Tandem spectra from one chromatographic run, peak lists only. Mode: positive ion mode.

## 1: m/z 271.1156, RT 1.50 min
50.909 5
62.887 5
67.987 6
69.070 7
81.056 7
81.070 7
84.960 7
125.096 6
192.911 13
220.906 8
248.901 16
271.115 100

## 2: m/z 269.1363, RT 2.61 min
70.065 5
74.097 6
81.070 7
83.085 4
108.044 6
125.096 4
149.096 4
180.102 5
189.847 5
195.934 5
209.117 7
251.003 5
267.257 6
269.136 100

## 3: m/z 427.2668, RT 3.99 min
74.097 3
81.070 2
97.101 3
121.101 5
123.080 3
125.096 6
139.112 3
153.091 2
167.012 2
209.141 2
227.128 3
271.707 2
395.151 2
427.267 100

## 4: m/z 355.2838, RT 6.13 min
60.045 11
69.070 5
71.086 5
81.070 11
83.086 6
91.892 7
95.086 10
97.101 5
99.092 8
100.076 9
109.101 10
121.101 6
321.279 7
355.282 100

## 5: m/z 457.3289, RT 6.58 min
67.055 6
71.086 5
74.097 9
81.070 12
83.086 8
91.891 9
93.070 5
117.055 6
121.101 4
193.900 5
381.301 5
393.402 5
406.916 4
457.329 100

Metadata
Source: Homo sapiens
Mass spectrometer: Q Exactive
Sample: material: human milk
Keywords: Human milk, Breastmilk
